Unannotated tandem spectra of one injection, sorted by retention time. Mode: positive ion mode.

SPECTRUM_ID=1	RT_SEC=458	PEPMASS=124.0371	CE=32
mass/charge, Height
124.0388, 100
111.0234, 77
92.9009, 22
93.0127, 14
96.0435, 14
112.0387, 13
97.0071, 9
108.9403, 9
59.9305, 8
109.9658, 7
110.9567, 7
107.9437, 6
96.0549, 5
91.9033, 5
78.9964, 5
81.0699, 4
92.9492, 4
82.0636, 4
82.0736, 3
95.0481, 3
97.0400, 3
79.0534, 3
110.9846, 3
72.9288, 3

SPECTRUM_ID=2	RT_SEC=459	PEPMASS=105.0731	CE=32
mass/charge, Height
72.9372, 100
73.0468, 43
91.0575, 42
90.9479, 37
105.0701, 23
56.9426, 10
102.9481, 10
86.9531, 9
61.0847, 6
55.9347, 4
60.0813, 4
79.0542, 4
74.9527, 4
88.9324, 4
53.0387, 3

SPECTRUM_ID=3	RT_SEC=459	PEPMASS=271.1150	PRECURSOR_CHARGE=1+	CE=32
mass/charge, Height
256.9057, 100
200.9180, 67
84.9596, 48
197.0785, 43
228.9126, 31
257.9034, 30
201.9180, 27
203.8828, 20
225.0727, 20
202.8842, 17
70.9721, 15

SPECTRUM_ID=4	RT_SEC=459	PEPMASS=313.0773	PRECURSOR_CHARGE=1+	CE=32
mass/charge, Height
299.0616, 100
91.0545, 25
281.0500, 25
283.0297, 17
149.0238, 11
265.1537, 7
265.0215, 6
297.0486, 4
222.1117, 3

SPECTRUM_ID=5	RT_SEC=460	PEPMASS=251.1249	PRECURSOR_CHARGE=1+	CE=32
mass/charge, Height
206.9800, 100
236.9916, 62
188.9696, 55
218.9800, 50
237.0727, 21
192.9656, 12
193.0834, 12
204.9657, 10
174.9545, 10
84.9601, 9
220.9957, 8
98.9843, 7
219.0589, 7
189.0056, 6
208.8827, 5
130.9805, 5
236.9425, 5
176.9696, 4
86.0429, 4

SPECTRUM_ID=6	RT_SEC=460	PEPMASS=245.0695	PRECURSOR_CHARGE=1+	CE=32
mass/charge, Height
231.0542, 100
213.0438, 55
195.0335, 19
183.9120, 15
170.0590, 14
218.8691, 9
217.9535, 7
220.8850, 6
212.9471, 6
201.9223, 6
84.9598, 4
231.9699, 4
199.9456, 4
213.9602, 4
113.0348, 4
203.8801, 4
153.0229, 3
157.0182, 3
141.0227, 3
177.0223, 3

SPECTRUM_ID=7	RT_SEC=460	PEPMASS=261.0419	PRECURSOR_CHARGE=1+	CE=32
mass/charge, Height
247.0265, 100
229.0166, 22
211.0067, 10
84.9599, 4
214.9605, 4
201.0443, 4
135.0147, 3

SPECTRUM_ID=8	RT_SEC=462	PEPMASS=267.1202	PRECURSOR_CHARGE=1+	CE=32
mass/charge, Height
267.1181, 100
192.0401, 6
193.1710, 6

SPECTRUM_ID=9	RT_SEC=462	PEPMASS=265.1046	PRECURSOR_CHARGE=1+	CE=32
mass/charge, Height
202.9854, 100
220.9948, 100
265.1013, 93
232.9961, 61
251.0084, 50
208.8835, 39
84.9599, 31
247.0279, 29
190.9843, 27
176.9839, 26
206.9805, 18
213.0972, 17
232.9254, 17
172.9745, 17

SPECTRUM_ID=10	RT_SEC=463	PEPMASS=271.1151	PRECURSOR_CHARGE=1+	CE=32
mass/charge, Height
197.0790, 100
256.9042, 54
200.9182, 46
84.9600, 27
125.0217, 20
203.8826, 19
137.0573, 18
123.0423, 15
257.9083, 15
144.9648, 11

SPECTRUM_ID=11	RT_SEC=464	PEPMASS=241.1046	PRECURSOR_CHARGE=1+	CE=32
mass/charge, Height
241.1048, 100
183.9124, 66
229.0017, 29
227.0192, 24
227.9369, 22
201.9229, 21
223.1620, 8
196.9216, 8
84.9601, 8
229.9207, 7
226.9176, 5
181.0489, 5
219.9343, 5
203.9402, 5
213.9239, 5
226.9662, 5
55.9348, 4
105.0340, 4
79.9595, 4
165.9029, 4
75.9586, 3

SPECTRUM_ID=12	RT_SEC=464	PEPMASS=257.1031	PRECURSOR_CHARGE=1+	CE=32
mass/charge, Height
242.9292, 100
257.1021, 82
224.9183, 28
186.1027, 27
84.9598, 20
216.9140, 18
214.0977, 14
182.9080, 14
200.9188, 13
214.9328, 10
198.9032, 9
196.9216, 8
168.9296, 8
234.9252, 6
186.9413, 6
243.0159, 5
180.8908, 5
204.9498, 5
228.9989, 4
225.1122, 4
210.9479, 4

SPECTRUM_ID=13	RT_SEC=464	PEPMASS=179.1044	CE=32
mass/charge, Height
84.9597, 100
161.0119, 64
132.9587, 56
132.9801, 45
179.1065, 34
72.9372, 30
133.0169, 28
104.9635, 25
104.9841, 23
118.9428, 22
90.9480, 22
116.9635, 22
102.9700, 21
150.9695, 18
146.9730, 16
56.9428, 12
115.0077, 11
86.9542, 11
164.9849, 10
56.9654, 9
102.9478, 9
74.9532, 9
136.9521, 8
159.0146, 8
151.0283, 8
130.9649, 7
150.9929, 7
88.9323, 7
104.9494, 6
134.9952, 6
137.0974, 5
161.0385, 5
118.9800, 5
148.9743, 5
93.0992, 4
107.9504, 4

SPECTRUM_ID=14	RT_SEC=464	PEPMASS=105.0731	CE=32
mass/charge, Height
72.9372, 100
90.9478, 38
91.0575, 34
73.0470, 33
105.0701, 22
102.9474, 11
56.9427, 10
86.9532, 8
61.0842, 5
88.9323, 4
79.0540, 3
74.9526, 3
53.0389, 3
60.0813, 3
55.9347, 3

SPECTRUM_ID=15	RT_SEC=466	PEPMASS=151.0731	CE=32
mass/charge, Height
104.9635, 100
88.9685, 44
72.9372, 33
86.9532, 31
118.9792, 24
90.9480, 16
102.9478, 16
56.9425, 15
74.9529, 15
118.9431, 12
122.9741, 10
136.9896, 10
88.9323, 9
132.9584, 8
89.9404, 6
119.0195, 4
84.9597, 4
100.9320, 4

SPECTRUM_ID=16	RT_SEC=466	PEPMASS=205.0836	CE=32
mass/charge, Height
190.9966, 100
191.9721, 25
172.9864, 24
177.9566, 21
145.9672, 20
205.0841, 11
127.9561, 11
187.0020, 10
159.9460, 9
84.9601, 9
176.9816, 8
163.9772, 6
149.0226, 6
177.0427, 6
144.9587, 5
191.0358, 4
158.9693, 4
175.0006, 4
144.9936, 4
128.9993, 4
83.9300, 4
141.9356, 4
154.9753, 3
102.9485, 3

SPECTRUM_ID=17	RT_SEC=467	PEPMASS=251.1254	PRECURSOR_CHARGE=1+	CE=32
mass/charge, Height
206.9797, 100
236.9924, 68
188.9692, 66
218.9801, 52
220.9977, 14
204.9659, 12
174.9545, 11
84.9597, 10
193.0852, 10
147.0564, 10
98.9838, 9
192.9653, 9
202.9866, 8
236.9500, 7
222.9382, 5

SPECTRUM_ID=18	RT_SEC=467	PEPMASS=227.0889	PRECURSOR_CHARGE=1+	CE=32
mass/charge, Height
84.9601, 100
212.9463, 59
90.9766, 56
203.9370, 40
168.9247, 33
159.0125, 30
183.9117, 29
185.9282, 28
186.9348, 24
182.9895, 20
212.9992, 19
213.0403, 14
213.9597, 13
158.9649, 13
134.9576, 12
166.9663, 12
51.0267, 7

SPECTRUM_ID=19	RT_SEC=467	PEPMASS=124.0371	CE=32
mass/charge, Height
124.0389, 100
111.0235, 78
92.9003, 22
96.0430, 17
93.0130, 15
109.9653, 11
112.0385, 10
97.0070, 10
108.9410, 8
59.9300, 8
110.9561, 7
91.9033, 6
78.9963, 5
107.9443, 5
92.9483, 4
82.0732, 4
68.0493, 3

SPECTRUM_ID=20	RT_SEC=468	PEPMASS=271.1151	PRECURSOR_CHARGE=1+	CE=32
mass/charge, Height
256.9081, 100
271.1178, 86
200.9154, 64
84.9593, 46
257.9027, 35
184.0441, 24
257.0363, 23
218.8879, 23
233.9136, 21
182.9050, 21
123.0417, 18

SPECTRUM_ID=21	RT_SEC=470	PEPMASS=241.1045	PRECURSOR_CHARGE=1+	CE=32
mass/charge, Height
183.9124, 100
241.1056, 85
229.0006, 39
227.9370, 37
201.9230, 30
227.0217, 29
105.0332, 26
196.9205, 11
84.9593, 11
229.9166, 9
55.9347, 9
226.9185, 9
211.0279, 7
224.9287, 7
219.9304, 7
165.9021, 6
210.9898, 6
185.9277, 5
223.1619, 5

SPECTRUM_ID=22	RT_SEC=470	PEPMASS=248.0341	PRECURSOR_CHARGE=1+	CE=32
mass/charge, Height
185.9094, 100
185.9968, 60
203.9218, 47
234.9584, 47
159.0647, 46
84.9593, 42
234.0214, 41
219.9518, 39

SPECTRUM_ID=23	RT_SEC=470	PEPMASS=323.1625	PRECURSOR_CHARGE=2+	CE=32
mass/charge, Height
323.1599, 100
308.9374, 47
208.8819, 43
218.8659, 42
168.1014, 36
182.1191, 34
190.8739, 22
276.8753, 17
258.8634, 14
248.8812, 12
236.8794, 11
290.9265, 11
220.8836, 10
224.8809, 9
72.9375, 9
202.8730, 9
278.2430, 8
206.8733, 8
183.1218, 7
157.7265, 7
228.4216, 7
217.4996, 7
50.6029, 7
82.0643, 7
161.8499, 7

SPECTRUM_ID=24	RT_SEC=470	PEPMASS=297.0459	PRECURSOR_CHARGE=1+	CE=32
mass/charge, Height
297.0457, 100
283.0308, 98
281.0511, 70
265.0185, 28
266.9923, 27
73.0468, 23
285.0460, 16
225.0432, 14
91.0570, 9
283.0970, 8
208.8821, 7
190.8719, 6
248.9938, 5
250.8782, 5
254.7200, 4
50.0112, 4

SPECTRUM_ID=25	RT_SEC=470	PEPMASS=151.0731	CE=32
mass/charge, Height
104.9634, 100
88.9685, 45
72.9372, 34
86.9532, 31
118.9790, 25
90.9478, 17
102.9478, 17
74.9529, 16
56.9425, 15
118.9427, 12
136.9897, 11
122.9741, 10
88.9323, 9
132.9581, 8
89.9398, 6
100.9321, 5
119.0186, 4
84.9597, 4

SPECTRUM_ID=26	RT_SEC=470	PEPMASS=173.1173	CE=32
mass/charge, Height
159.0132, 100
141.0025, 16
80.9451, 10
156.9976, 7
112.9714, 5
130.9821, 5
98.9558, 5
144.9975, 3
160.0145, 3

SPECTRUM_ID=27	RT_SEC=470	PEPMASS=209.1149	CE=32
mass/charge, Height
176.9836, 100
209.1169, 85
84.9598, 68
158.9739, 34
132.9948, 26
91.0539, 20
114.9842, 19
130.9799, 19
148.9897, 17
72.9372, 16
90.9475, 14
162.9953, 11
99.0812, 8
118.9429, 8
194.9794, 8
144.9832, 7
131.0004, 7
102.9467, 6

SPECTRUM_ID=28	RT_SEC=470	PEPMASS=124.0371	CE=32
mass/charge, Height
124.0387, 100
111.0234, 68
92.9005, 19
93.0127, 15
96.0426, 15
112.0387, 11
109.9657, 9
108.9402, 8
59.9304, 8
97.0068, 8
110.9560, 6
91.9028, 6
78.9962, 5
107.9439, 4
92.9479, 4

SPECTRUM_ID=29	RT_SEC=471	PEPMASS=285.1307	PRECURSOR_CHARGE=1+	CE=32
mass/charge, Height
285.1277, 100
123.0405, 48
197.0764, 46
84.9599, 25
256.8846, 20
137.0575, 18
242.9348, 17
211.0941, 15
238.8722, 14
123.0240, 10
131.1480, 10

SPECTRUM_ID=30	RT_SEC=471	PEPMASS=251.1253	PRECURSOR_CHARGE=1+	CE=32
mass/charge, Height
206.9794, 100
236.9915, 67
188.9690, 60
218.9787, 46
205.0855, 14
174.9539, 13
220.9957, 12
98.9846, 11
193.0857, 11
204.9647, 11
84.9600, 10
236.9470, 9
192.9650, 9
202.9880, 7
237.0739, 6
237.9048, 6
211.0277, 5

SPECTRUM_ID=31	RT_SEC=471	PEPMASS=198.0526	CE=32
mass/charge, Height
198.0509, 100
151.9644, 21
105.9351, 20
145.9666, 17
149.9611, 11
163.9762, 10
106.9641, 10
184.9690, 10
152.9692, 9
177.9925, 9
127.9562, 8
90.9480, 7
107.9329, 7
159.9832, 7
89.9395, 7

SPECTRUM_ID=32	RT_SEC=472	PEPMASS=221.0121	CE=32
mass/charge, Height
211.0275, 100
84.9599, 39
56.9651, 29
193.0206, 15
90.9763, 10
161.0128, 10
207.0112, 9
163.0058, 9
175.0061, 6
169.0167, 6
151.0067, 5
71.9520, 5
152.0137, 5
104.1070, 5
144.9956, 4
132.9969, 4

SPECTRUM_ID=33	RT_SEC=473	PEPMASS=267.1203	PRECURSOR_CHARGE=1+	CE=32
mass/charge, Height
193.0842, 100
130.0662, 65
253.0551, 61
131.0692, 39
209.0815, 22
222.9894, 21

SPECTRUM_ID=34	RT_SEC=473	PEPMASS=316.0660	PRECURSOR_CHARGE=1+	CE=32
mass/charge, Height
130.0655, 100
258.0630, 39
131.0732, 20
302.0562, 10
83.8648, 7

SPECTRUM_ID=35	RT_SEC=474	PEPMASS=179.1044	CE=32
mass/charge, Height
84.9598, 100
161.0122, 58
132.9584, 54
132.9797, 39
72.9371, 29
179.1054, 28
90.9478, 27
104.9632, 26
104.9848, 25
133.0163, 25
116.9624, 24
118.9430, 19
102.9703, 18
150.9688, 16
146.9730, 16
115.0074, 13
74.9526, 11
56.9652, 11
86.9536, 10
102.9481, 9
164.9853, 9
88.9322, 9
159.0137, 8
134.9950, 8
136.9542, 8
56.9424, 7
151.0289, 7
104.9493, 7
164.0410, 7
150.9923, 7
88.9683, 7
148.9741, 6
163.0022, 6
87.9451, 6
160.9507, 5
72.9449, 4

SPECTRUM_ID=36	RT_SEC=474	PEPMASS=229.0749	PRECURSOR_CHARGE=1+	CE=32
mass/charge, Height
215.0592, 100
197.0480, 31
196.9556, 11
204.9396, 11
214.9671, 10
56.9648, 9
186.9321, 9
169.9249, 9
196.9201, 9
168.9246, 8
218.8702, 7
84.9594, 6
182.9416, 5
68.9820, 5
168.9556, 5

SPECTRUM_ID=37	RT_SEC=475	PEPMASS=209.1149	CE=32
mass/charge, Height
176.9836, 100
209.1175, 86
84.9600, 69
158.9738, 27
130.9793, 20
148.9908, 18
132.9954, 16
72.9378, 12
114.9847, 12
90.9477, 11
118.9433, 11
162.9940, 9
144.9820, 9
177.0143, 8
131.0005, 8
105.0335, 8
116.9634, 8
151.0069, 7
191.0704, 6
99.0811, 6
88.9529, 6
137.9825, 6
102.1200, 6
89.9407, 6

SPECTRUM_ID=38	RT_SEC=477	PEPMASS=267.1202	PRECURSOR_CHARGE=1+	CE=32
mass/charge, Height
197.0816, 100
193.0832, 57
84.9592, 55
59.9981, 30

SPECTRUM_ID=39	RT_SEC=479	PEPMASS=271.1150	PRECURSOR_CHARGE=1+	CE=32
mass/charge, Height
271.1143, 100
197.0114, 22
179.0020, 14
105.0330, 13
225.0073, 9
225.9927, 8
84.9594, 8
256.9067, 8
200.9163, 6
160.9921, 5
197.0771, 4
243.0170, 3
215.0241, 3
228.9100, 3
182.9049, 3
216.8804, 2
257.9041, 2
64.8963, 2
72.0722, 2
50.0441, 2

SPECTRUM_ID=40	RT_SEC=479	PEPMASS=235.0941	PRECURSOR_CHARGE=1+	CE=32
mass/charge, Height
235.0929, 100
207.0538, 10
84.9595, 9
220.9830, 9
189.0449, 6
203.0606, 6
163.0292, 6
175.0753, 6
54.9607, 5
208.8870, 4
57.0707, 4
105.0341, 4
59.9074, 4
193.0029, 4

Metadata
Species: Homo sapiens
Mass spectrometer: Thermo Q Exactive HF-X Orbitrap
Preparation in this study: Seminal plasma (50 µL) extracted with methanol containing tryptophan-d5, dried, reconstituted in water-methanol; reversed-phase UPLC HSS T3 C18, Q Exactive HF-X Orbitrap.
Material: NIST SRM 1950 blood plasma
Run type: standard
Sample: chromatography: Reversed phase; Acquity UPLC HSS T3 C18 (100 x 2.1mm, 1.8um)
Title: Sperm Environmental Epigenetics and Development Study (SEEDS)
